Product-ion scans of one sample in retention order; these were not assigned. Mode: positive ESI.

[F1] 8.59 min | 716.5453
259.2112 42
266.2542 44
272.2604 45
276.2369 98
294.2522 22
313.2758 56
329.2359 22
338.2690 23
374.2312 94
375.2416 28
391.2573 43
392.2512 46
408.2885 26
409.2704 51
410.2717 32
520.4601 25
535.4354 39
547.4713 76
548.4813 22
566.4757 26
663.4981 51
680.5245 90
681.5261 52
698.5343 100
699.5458 46
713.5069 33
714.5430 43
716.5523 67

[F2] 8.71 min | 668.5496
215.1836 6
236.1585 8
251.2156 18
279.2345 13
309.2413 14
310.2903 5
313.2842 5
325.2386 45
326.2452 11
337.2768 17
338.2852 17
345.2748 8
353.2646 15
354.2669 10
497.3476 6
543.3705 5
557.4807 7
569.4911 6
587.4654 100
588.4664 54
589.4714 19
603.4636 7
607.5550 8
613.4649 6
622.0369 7
664.4760 10
665.4630 14
666.4901 9

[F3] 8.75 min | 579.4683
163.1523 5
180.1790 10
208.1682 10
226.1849 100
227.1855 14
244.1925 5
268.3126 6
277.2917 6
301.2873 20
313.2697 8
319.3034 25
320.3021 7
323.2310 6
336.3263 23
337.3378 11
391.3293 6
483.3646 5
502.4163 5
509.8471 6
517.4330 5
518.4332 5
559.4551 10
561.4555 7
562.4584 6
575.4641 7
576.4446 13
576.8870 20
577.4254 12

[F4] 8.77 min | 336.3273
161.2040 3
234.1351 3
241.2698 13
256.2681 52
256.7688 5
257.2696 6
260.3254 3
297.9847 3
298.3127 100
298.7244 5
315.7260 10
334.3299 9

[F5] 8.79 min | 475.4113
135.0469 2
147.1202 2
162.1295 4
207.1163 2
209.9053 3
219.2232 2
225.1138 2
252.1727 2
293.2828 2
305.1730 4
306.1773 2
365.1996 6
375.3222 3
377.3459 2
388.3213 2
415.3589 5
416.3700 3
417.3700 39
418.3735 8
419.3659 2
435.2844 2
436.1759 2
445.3636 2
456.3739 2
471.3842 3
472.4126 60
473.4057 47
475.4100 100

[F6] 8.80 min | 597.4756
189.1667 5
236.0899 4
237.1882 4
239.2170 5
249.1892 13
251.2182 5
255.2288 5
257.2526 4
261.1077 4
268.3154 6
280.3080 6
297.2589 6
298.3100 34
299.3190 8
313.2754 100
314.2751 6
323.2197 10
341.2371 12
426.3405 5
453.3633 4
499.4586 5
535.4170 4
562.4277 5
579.4653 8
580.4657 6
593.4097 5
594.4175 11
595.4125 11

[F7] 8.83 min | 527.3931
168.1566 41
183.1226 32
214.1656 40
215.0901 38
217.1423 35
235.1017 41
251.2322 51
256.2788 34
282.1573 49
310.8182 41
335.2863 60
346.2411 43
358.3246 37
366.3129 47
388.2962 38
406.3376 35
420.4120 35
438.7625 41
455.3305 53
470.4388 38
471.3769 60
489.4198 43
493.3919 62
499.3513 37
512.5422 35
523.4336 34
524.4239 51
525.3953 100

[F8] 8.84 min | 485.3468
177.0919 27
204.1730 31
211.1724 20
223.2050 16
226.0999 16
245.1368 20
254.2521 23
257.2696 19
261.2622 16
295.1801 26
314.2553 19
319.3267 17
322.3181 19
383.2881 19
389.3269 16
408.4219 26
413.2801 55
419.3801 25
422.4362 66
425.4459 22
426.1694 18
428.4094 18
429.3731 26
441.3834 18
442.3347 23
482.4545 34
483.3706 100
483.4697 32

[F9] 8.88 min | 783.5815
301.1446 4
393.3004 100
394.3033 20
395.3072 2
413.2680 49
414.2711 15

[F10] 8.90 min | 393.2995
148.9504 2
149.0278 100
150.0298 11
151.0348 3
167.0426 4
168.0409 5
177.1682 3
208.0991 4
226.1575 2
237.0017 4
279.1566 5
281.1783 11
291.1634 3
301.2175 3
336.2792 2
376.2245 3
381.1445 3
390.3016 4
391.3127 3
393.2965 94

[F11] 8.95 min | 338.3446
153.1260 10
157.1909 7
205.2035 7
212.2016 13
219.2232 8
225.0468 9
226.2463 9
233.2312 11
234.2424 7
247.2572 13
249.2530 11
251.2343 21
252.2487 8
254.2515 21
264.1654 12
266.2520 8
267.0952 10
268.2587 8
280.2830 13
282.2893 9
283.2813 7
294.3243 7
296.3274 43
303.3032 100
304.3077 47
320.3264 17
321.3180 85
322.3215 26

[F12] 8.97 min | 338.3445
163.1604 7
221.2286 11
225.2477 8
226.2199 11
233.2355 17
237.2215 9
241.2302 8
251.2423 11
252.2335 8
254.2703 8
255.2976 18
256.2584 7
263.2856 6
264.2794 7
265.2570 8
267.2619 8
268.2667 8
279.2678 8
282.2830 11
294.3099 13
296.3286 23
297.3358 18
298.3412 8
303.3072 73
304.3009 7
321.3146 43
322.3164 16
338.3439 100

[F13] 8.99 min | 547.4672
221.1148 4
237.1882 5
250.1019 4
287.2771 4
289.1059 4
305.3025 4
309.2469 6
312.2471 4
333.2868 5
356.9383 4
362.1599 4
388.3590 4
417.3159 4
443.3945 4
446.3659 4
450.0095 5
473.4179 6
485.4128 5
487.4120 44
488.4197 18
489.4093 6
501.4332 4
518.3746 4
531.4720 7
543.4277 6
544.4509 7
545.4486 100
547.4618 51

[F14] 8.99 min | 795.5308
266.2208 6
269.2978 6
291.1797 7
307.1887 5
309.2501 8
310.2564 6
313.2710 29
314.2797 25
315.2787 15
365.2964 5
455.3940 6
498.3762 6
511.3218 16
514.3965 10
516.3737 8
547.4850 11
548.4794 10
549.4847 7
634.5087 8
662.5002 7
680.5096 7
763.6060 5
776.6060 7
777.6146 6
778.5869 5
792.6127 15
793.5660 8
795.5332 100

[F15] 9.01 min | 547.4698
222.1587 8
235.1115 9
253.1657 6
265.2336 7
310.3127 7
313.2708 13
314.2892 7
347.3147 6
360.4272 7
389.3394 7
419.3540 7
437.3882 7
445.3885 8
473.3883 16
485.4561 6
486.3886 6
487.4126 35
489.4166 7
496.6769 6
511.5037 7
513.4807 6
527.4520 11
529.4379 9
531.4702 7
543.4563 7
544.4395 19
545.4485 100
547.4629 73

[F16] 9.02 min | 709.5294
236.1683 27
241.1708 16
269.2246 17
275.1982 19
287.2015 16
300.2526 29
309.2469 17
310.3127 16
313.2757 100
319.2375 23
320.2386 21
341.3244 19
343.2301 27
350.2904 16
361.2436 26
363.2472 18
411.3305 36
425.3408 17
435.2810 17
453.2803 24
457.3038 16
547.4622 31
548.4827 20
631.4960 21
651.5643 19
655.4898 17
706.5906 16
707.5374 23

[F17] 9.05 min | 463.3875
140.0027 5
150.1275 5
175.1125 8
179.0729 22
221.1528 6
237.1882 4
291.1906 7
306.2165 5
321.2547 5
333.2468 6
350.2976 5
385.3486 6
399.3693 12
400.3657 5
403.3460 12
405.3703 7
406.3865 5
417.3719 37
418.3724 6
427.3482 9
429.4219 7
431.3434 6
443.3677 5
445.3663 100
446.3693 34
447.4071 7
460.3752 6
461.3628 20

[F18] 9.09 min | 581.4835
170.1213 7
223.2065 15
234.2424 8
251.2002 21
252.1930 7
269.2078 8
281.2586 8
283.1781 7
309.3168 10
310.3180 11
313.2747 100
314.2714 31
319.3009 26
325.2383 18
326.2496 7
334.9479 7
337.3099 18
341.3443 7
354.3353 28
355.3311 22
415.4211 7
441.3298 10
515.4471 8
535.4736 7
536.4598 10
563.4709 41
564.4810 25
565.4879 12

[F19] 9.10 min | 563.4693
163.1115 11
250.1019 17
265.2544 14
293.2938 12
309.2494 13
313.2764 100
314.2719 21
327.3501 12
377.3212 11
409.3629 13
435.3625 22
444.4152 12
453.4101 12
487.4206 13
503.4336 25
504.4639 11
511.4821 11
520.4521 13
526.4556 13
527.4119 12
529.4927 15
545.4518 15
546.4158 11
547.4779 15
558.4395 23
559.4450 40
560.4565 36
561.4468 49

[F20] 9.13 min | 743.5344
205.1998 3
223.2085 9
224.2154 2
233.1962 4
239.2408 5
251.2037 27
252.2067 5
313.2758 92
314.2788 25
315.2802 5
325.2390 31
326.2438 6
563.4695 100
564.4711 50
565.4741 9
575.4998 3
741.5802 2

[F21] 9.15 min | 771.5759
231.2102 21
248.2431 18
249.2305 20
259.2084 32
276.2327 79
277.2325 22
294.2487 22
360.2532 22
378.2943 17
406.2658 46
407.2601 17
423.2856 92
424.2759 56
425.2841 20
441.2970 30
553.3531 22
606.5170 21
717.5346 19
735.5543 65
736.5585 55
737.5681 18
753.5665 100
754.5690 50
755.5671 18
766.5224 18
767.5239 49
768.5381 27
771.5761 75

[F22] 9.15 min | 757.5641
248.2361 18
249.2272 43
259.2155 16
260.2144 18
266.2549 31
276.2374 73
277.2396 28
294.2487 38
312.2654 30
374.2345 20
392.2426 46
393.2476 19
409.2713 69
410.2587 55
411.2570 27
427.2813 27
445.2938 21
539.3298 24
540.3509 13
606.5135 28
704.5315 14
721.5413 100
722.5416 32
723.5417 15
739.5505 95
740.5451 56
741.5601 17
755.5683 14

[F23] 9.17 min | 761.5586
265.2230 50
274.2177 29
275.2043 23
276.2302 28
300.2926 94
313.2775 33
340.3551 23
362.2351 36
380.2461 27
392.2481 31
407.2561 24
408.2439 55
409.2600 25
426.2561 90
443.2784 38
479.2952 27
497.3069 28
527.3318 37
592.5065 24
607.5248 22
610.5101 21
722.5450 21
725.5329 35
740.5506 30
743.5459 83
744.5493 76
759.5752 46
761.5595 100

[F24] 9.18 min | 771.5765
236.1571 37
249.2275 40
259.2081 50
266.2484 44
276.2377 100
294.2498 37
311.2548 35
312.2689 41
353.2661 32
360.2517 32
379.2732 30
406.2609 30
423.2843 69
424.2825 55
459.2869 34
553.3481 37
589.4758 36
590.4851 30
717.5435 59
735.5523 95
736.5594 37
753.5642 94
754.5695 54
758.5661 32
767.5324 68
768.5384 78
769.5676 62
771.5867 72

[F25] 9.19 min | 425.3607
145.0938 5
189.0878 11
211.2187 2
213.1221 8
226.2246 4
231.1309 3
273.1505 6
314.2214 8
337.9060 5
338.1990 4
357.3479 5
371.3520 5
378.2752 5
385.3750 3
389.3269 4
391.2284 3
397.3801 4
420.1637 2
422.3675 4
423.3579 2
425.3603 100

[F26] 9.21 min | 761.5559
215.0715 30
249.2233 29
265.2137 46
274.2188 36
275.2010 20
300.2953 46
313.2728 82
314.2831 32
325.2417 45
326.2475 28
362.2272 30
380.2452 19
410.2644 19
425.2738 23
426.2552 43
427.2552 28
563.4725 61
564.4639 46
591.5000 57
610.5027 21
725.5244 57
743.5458 77
744.5571 39
745.5363 26
757.5875 21
758.5740 21
759.5868 66
761.5598 100

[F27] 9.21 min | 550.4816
194.0992 5
214.1750 5
216.1291 5
221.9782 5
232.2065 6
240.2710 100
241.2818 7
250.2202 34
251.2178 13
271.2365 5
281.2907 11
282.2815 19
296.2654 12
300.2898 33
301.2913 10
313.2874 7
324.8982 6
336.3336 5
490.4579 18
492.4949 7
517.4779 7
530.4377 5
531.4847 8
532.4790 25
533.4684 16
546.4603 7
547.4495 28
548.4339 15

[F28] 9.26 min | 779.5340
251.2051 1
257.1052 1
291.1944 2
292.2029 1
313.2730 1
497.3109 1
511.3227 13
512.3312 4
523.2890 6
524.2955 2
525.3001 1
652.5172 1
777.5853 1
779.5338 100

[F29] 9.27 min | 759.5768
231.2099 20
248.2417 46
259.2070 42
266.2493 29
276.2342 92
277.2315 27
312.2542 22
313.2731 100
314.2728 20
325.2461 22
406.2622 36
423.2865 62
424.2747 57
425.2736 32
459.3181 21
541.3542 26
563.4679 58
564.4704 29
577.4840 28
578.4813 26
705.5428 26
723.5526 94
724.5724 26
741.5656 84
742.5704 47
756.5646 23
757.5828 40
759.5759 73

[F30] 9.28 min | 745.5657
248.2460 15
249.2249 19
259.2151 13
266.2505 31
276.2347 54
277.2393 19
294.2482 14
300.2896 22
313.2743 41
374.2355 27
391.2563 22
392.2463 31
393.2518 26
409.2670 64
410.2630 64
427.2824 29
527.3304 16
575.5004 24
594.5055 22
691.5291 13
708.5655 20
709.5395 100
710.5497 30
726.5671 22
727.5546 64
728.5511 37
743.5777 23
745.5701 53

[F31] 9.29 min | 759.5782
237.2285 19
248.2374 26
249.2250 19
250.2541 27
259.2121 27
266.2489 32
276.2365 66
277.2372 21
300.2885 50
313.2758 100
339.2547 32
360.2549 22
406.2660 18
423.2856 33
424.2679 32
459.3103 20
541.3715 18
563.4687 20
577.4858 58
578.4901 21
594.5073 20
723.5555 84
724.5518 23
741.5664 69
742.5694 31
743.5828 21
757.5804 33
759.5825 80

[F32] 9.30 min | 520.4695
163.1278 22
208.2094 21
218.2051 19
245.1199 59
263.1346 44
264.1344 24
265.2058 20
268.2295 21
272.2558 31
282.3180 19
286.2193 19
324.3239 26
417.3722 19
431.4026 23
459.4048 31
472.4180 28
476.4445 19
477.3057 55
478.4362 29
479.4267 19
485.4379 21
490.4248 32
502.4878 31
503.4446 100
504.4339 48
516.4602 37
517.4291 99
518.4293 72

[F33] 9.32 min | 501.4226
175.0156 4
189.0965 3
209.1671 3
227.0979 3
230.0952 3
247.1269 4
249.2256 3
251.1413 3
251.2322 2
262.2213 3
289.2251 3
290.2451 3
306.2500 2
378.3744 2
403.3492 4
425.3645 3
427.3282 3
438.3753 3
445.3960 6
456.4468 3
467.4295 2
480.3902 3
485.4237 4
486.4413 5
498.3974 2
499.2769 5
499.4115 18
501.4265 100

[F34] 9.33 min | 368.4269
173.1778 2
225.0564 2
266.2768 3
279.2418 2
284.2987 66
285.2997 21
324.3406 2
325.3304 2
326.3412 2
351.3602 2
366.3744 35
368.4253 100

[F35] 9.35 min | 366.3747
256.2844 16
284.2950 100
285.3091 43
286.2986 11
289.3010 4
291.2885 5
302.3027 6
307.0760 6
324.3239 9
363.3254 8
364.3224 9
364.6996 3
366.3728 76

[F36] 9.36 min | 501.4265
145.1015 3
227.1075 4
260.1301 4
283.2827 3
288.2719 4
295.2511 4
345.3284 3
389.3772 3
390.2456 4
394.4122 4
395.3495 3
396.3515 3
413.8894 4
424.3752 5
441.3432 4
445.4032 6
457.3276 3
457.4302 3
462.4676 3
470.4526 5
481.3827 5
484.4546 4
485.4285 5
489.4420 3
497.3733 4
498.4615 3
499.4144 21
501.4257 100

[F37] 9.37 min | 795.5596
239.2345 1
241.0719 1
243.0913 1
290.2125 1
313.2801 2
314.2779 1
321.2431 1
346.2411 1
475.3334 2
493.2827 1
497.3093 11
498.3138 3
499.3018 1
510.5959 1
537.3332 1
539.3207 9
540.3265 3
541.3419 1
550.3917 1
749.5223 7
750.5262 3
751.5281 1
752.5399 1
771.1140 1
773.0092 1
791.6075 1
793.5501 7
795.5637 100

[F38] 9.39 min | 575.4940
159.0263 9
209.1671 6
221.0864 6
247.1369 7
249.1954 9
259.1543 7
261.1489 12
266.1514 6
282.2859 10
311.2679 7
316.2812 7
332.2585 7
349.8802 7
375.3128 8
447.4245 7
470.4388 9
475.3980 6
490.3188 7
498.4450 6
504.4782 8
515.4473 36
517.4657 14
554.5269 8
557.4037 8
560.4950 7
571.4704 11
572.4697 23
573.4793 100

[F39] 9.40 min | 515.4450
157.1030 2
211.2558 2
227.1747 3
233.2289 2
237.1587 1
259.1338 2
264.1240 2
318.3365 3
331.3179 1
342.1610 3
345.2810 2
378.3124 2
403.3364 2
429.1750 2
433.3448 2
435.4307 1
456.4692 1
457.4146 3
458.3369 1
459.4120 9
459.5523 1
477.4607 2
488.4574 2
495.0162 2
500.4398 2
512.4783 2
513.4280 11
515.4413 100

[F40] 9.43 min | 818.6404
195.1129 13
245.2466 16
264.2276 13
313.2764 100
314.2830 23
315.2957 21
337.2861 68
353.2846 14
354.2937 13
389.2766 14
405.2205 16
413.3060 15
433.3051 15
458.3915 16
462.3031 18
515.3024 20
575.5027 54
576.5046 32
584.5080 14
591.5027 68
592.4954 24
593.4999 15
695.4809 16
729.7670 15
753.6018 16
760.6002 16
814.5938 15
816.5819 23

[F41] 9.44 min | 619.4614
150.1275 19
169.0505 24
209.9699 18
257.2491 18
269.9467 27
290.9188 23
292.9227 20
307.1986 27
315.1486 18
349.9875 17
351.9579 18
363.2112 18
371.3029 19
403.3236 22
413.9802 21
478.0041 18
505.4809 18
519.4492 20
540.0168 64
543.4745 19
558.0355 18
574.7169 18
586.6058 29
598.4916 18
601.5990 18
616.3699 24
617.5342 40
619.4623 100

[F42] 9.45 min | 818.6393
151.1602 21
165.1285 12
169.1500 15
214.8752 11
239.2444 11
245.2289 27
263.2338 40
264.2484 16
313.2782 100
314.2803 75
315.2957 13
337.2823 63
338.2810 40
353.2744 35
371.2783 18
476.4445 17
575.4958 55
576.5165 15
591.4982 99
592.4860 16
593.4652 15
594.5217 11
604.4636 13
606.1417 11
715.4761 13
746.6707 15
798.6329 16
816.6855 13

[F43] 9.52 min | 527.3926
258.1496 77
268.3050 77
272.3294 49
291.1906 100
376.0345 20
398.8427 20
455.2987 66
490.4882 63
492.8062 29
507.4750 49
509.3579 77
511.3307 23
524.4005 46
525.4152 71
525.5251 83

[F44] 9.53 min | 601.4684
177.0893 21
178.0970 8
179.0963 7
193.1245 52
195.1307 7
221.1148 7
223.1350 13
239.1556 6
251.1615 6
265.1685 8
295.1916 31
311.2293 12
337.2340 90
338.2352 13
355.2542 6
367.2455 27
409.2826 14
410.2973 9
425.3408 7
434.8190 6
442.8578 7
455.3335 100
456.3430 35
457.3276 7
478.1714 7
497.3828 28
584.4942 11
599.4910 9

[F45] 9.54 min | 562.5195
235.2288 2
240.2709 3
252.2436 3
257.2389 2
268.1614 2
268.3017 100
269.3080 29
270.3064 4
293.2938 2
300.2899 7
310.3120 23
311.3119 6
328.3252 35
329.3267 21
330.3324 5
331.3296 2
336.3259 2
434.9254 3
461.3716 2
502.4885 7
503.5024 3
544.5118 9
545.5082 6
545.8355 2
546.4152 21
547.4199 3
559.4819 3
560.4913 3

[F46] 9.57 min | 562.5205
268.3016 100
269.3054 14
270.3029 5
310.3121 19
311.3217 5
312.3173 2
328.3244 42
329.3275 8
502.4989 4
544.5060 12
545.5168 4
546.4161 8
547.4122 3
559.4847 3
560.4782 5

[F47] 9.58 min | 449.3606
183.1485 8
337.2310 4
433.9289 3
445.4449 7
447.4574 6
449.3600 100

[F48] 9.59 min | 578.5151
215.1836 4
250.2230 22
251.2162 11
255.3103 3
265.2129 3
268.3037 100
269.3051 16
279.0820 4
307.1177 2
310.3137 14
328.3247 21
329.3229 10
363.1746 2
419.2387 11
420.2318 8
421.2318 4
448.4201 2
454.9587 2
475.3009 4
476.3021 2
518.4907 12
519.4972 4
540.1953 2
559.5146 3
560.5082 21
561.5139 11
575.4708 3
578.5185 12

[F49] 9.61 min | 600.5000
150.1353 4
177.0919 2
191.1092 2
205.0848 2
209.1487 2
268.3050 3
272.1977 2
273.1821 2
277.2641 2
283.2935 2
290.2192 2
291.1953 5
295.1899 3
295.2730 2
309.2469 2
318.2455 2
337.2395 2
445.3513 2
455.3363 7
456.3466 5
465.5158 2
548.4863 2
580.5233 3
584.4994 5
585.5123 2
596.5508 2
597.6383 2
600.5023 100

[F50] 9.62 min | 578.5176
232.2074 3
233.1921 3
240.2709 3
250.2198 39
251.2148 12
252.2222 2
268.3033 100
269.3101 16
275.2705 5
279.0781 3
310.3099 7
311.3272 3
328.3246 34
329.3286 7
419.2287 2
420.2427 3
518.4940 12
519.4995 5
560.5053 22
561.5100 17
562.5159 4
563.5037 3
575.5026 5
578.5122 19

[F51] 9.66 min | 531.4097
189.1012 34
207.1806 10
213.1687 11
234.1546 17
255.1881 16
263.0891 22
266.0856 14
266.2936 15
279.0820 9
325.2660 9
327.2002 12
335.2863 11
345.2060 100
361.2627 17
364.2250 11
416.3570 10
427.3279 66
428.3250 28
450.2966 25
451.3143 17
460.4273 11
473.4715 13
475.4015 16
484.4926 11
513.3960 13
517.5042 16
528.4857 24
529.4413 96

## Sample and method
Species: Cyanobacteria
Instrument: microTOF LC
Study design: Extracts of freshwater cyanobacteria strains from a culture collection were profiled by LC-MS. Crude extracts and selected fractions (75% and 100% MeOH) after C8 chromatography were analysed. No explicit comparison is designed.
Preparation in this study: Crude extracts and 75% and 100% MeOH fractions after C8 chromatography; analysed by LC-MS on a microTOF LC instrument.
Method: microTOF LC
Setting: freshwater
Material: culture extract
Data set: Freshwater Cyanobacteria Crudes and Fractions University of Hawaii at Manoa
Accession: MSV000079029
